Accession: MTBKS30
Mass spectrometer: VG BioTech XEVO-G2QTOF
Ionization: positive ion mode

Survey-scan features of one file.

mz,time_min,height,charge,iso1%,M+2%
131.050,2.29,4.1e1,-,-,-
166.091,2.30,2.0e2,-,-,-
103.056,2.31,6.2e1,-,-,-
202.104,2.41,5.5e1,-,-,-
220.118,2.41,2.5e2,-,-,-
184.095,2.41,6.8e1,-,-,-
90.055,2.42,9.9e1,-,-,-
206.052,2.55,3.8e1,-,-,-
206.038,2.55,8.7e1,-,-,-
188.035,2.56,1.3e2,-,-,-
132.045,2.56,6.2e1,-,-,-
355.105,2.66,5.2e2,1,16,-
517.135,2.66,2.6e2,-,-,-
710.200,2.66,1.4e2,-,-,-
163.040,2.67,1.7e3,1,16,-
711.202,2.70,8.3e1,-,-,-
164.038,2.72,4.9e1,-,-,-
711.216,2.74,3.8e1,-,-,-
274.063,2.74,9.6e1,-,-,-
297.076,2.75,2.3e2,-,-,-
139.038,2.75,1.6e2,-,-,-
517.144,2.75,1.2e2,-,-,-
355.098,2.75,5.8e1,-,-,-
447.117,2.75,9.6e1,-,-,-
710.221,2.76,1.0e2,-,-,-
691.193,2.76,2.0e2,1,43,-
157.051,2.76,1.8e2,-,-,-
499.135,2.76,1.7e2,-,-,-
341.058,2.76,4.4e1,-,-,-
325.074,2.77,9.7e1,-,-,-
692.206,2.77,5.9e1,-,-,-
295.057,2.77,4.7e1,-,-,-
273.060,2.78,2.4e2,-,-,-
175.060,2.78,1.8e2,-,-,-
279.066,2.78,7.3e1,-,-,-
499.120,2.79,2.0e2,-,-,-
709.182,2.79,1.3e2,-,-,-
337.095,2.85,2.9e2,-,-,-
297.068,2.85,9.5e1,-,-,-
139.043,2.85,7.7e1,-,-,-
691.208,2.86,1.7e2,-,-,-
157.052,2.86,1.4e2,-,-,-
164.046,2.86,9.7e1,-,-,-
447.115,2.87,7.8e2,1,20,-
710.215,2.87,1.3e2,-,-,-
500.121,2.87,1.0e2,-,-,-
710.183,2.87,1.0e2,-,-,-
164.039,2.87,8.7e1,-,-,-
163.039,2.88,1.1e3,-,-,-
429.110,2.88,6.9e1,-,-,-
129.059,2.88,5.4e1,-,-,-
355.103,2.88,2.0e2,-,-,-
691.187,2.89,4.6e2,1,44,-
297.082,2.89,1.2e2,-,-,-
429.095,2.89,2.2e1,-,-,-
295.059,2.91,1.5e2,-,-,-
279.061,2.91,7.9e1,-,-,-
465.096,2.93,5.7e2,-,-,-
303.049,2.94,1.9e3,-,-,-
465.111,2.94,6.2e2,-,-,-
627.155,2.94,4.4e2,-,-,-
304.043,2.96,1.4e2,-,-,-
145.028,3.06,2.0e3,1,14,-
135.044,3.07,1.7e3,-,-,-
89.038,3.07,1.0e3,1,8,-
163.039,3.10,5.1e3,1,12,-
117.033,3.10,1.2e3,1,11,-
118.035,3.10,1.7e2,-,-,-
107.049,3.10,1.6e2,-,-,-
77.039,3.11,7.7e1,-,-,-
79.055,3.12,8.5e1,-,-,-
165.045,3.13,5.8e1,-,-,-
145.032,3.15,3.4e2,-,-,-
147.041,3.15,5.6e1,-,-,-
164.042,3.19,1.1e2,-,-,-
117.033,3.39,6.4e2,-,-,-
135.044,3.39,5.3e2,-,-,-
79.053,3.39,6.3e1,-,-,-
163.039,3.40,2.3e3,1,12,-
145.029,3.40,8.7e2,-,-,-
89.039,3.41,3.9e2,-,-,-
112.075,3.46,6.1e2,-,-,-
96.081,3.46,2.4e2,-,-,-
241.163,3.47,4.1e2,-,-,-
235.181,3.54,1.6e3,1,20,-
86.096,3.54,9.9e2,1,7,-
805.196,3.64,9.4e1,-,-,-
932.230,3.65,5.3e2,-,-,-
933.248,3.65,3.3e2,1,56,-
852.285,3.65,1.4e2,-,-,-
639.129,3.65,4.2e1,-,-,-
804.185,3.66,8.0e1,-,-,-
932.241,3.66,7.7e2,-,-,-
934.225,3.66,1.3e2,-,-,-
857.209,3.66,4.7e1,-,-,-
804.207,3.66,4.5e1,-,-,-
853.291,3.67,5.7e1,-,-,-
933.281,3.67,1.1e2,-,-,-
803.210,3.67,1.2e2,-,-,-
852.259,3.67,7.4e1,-,-,-
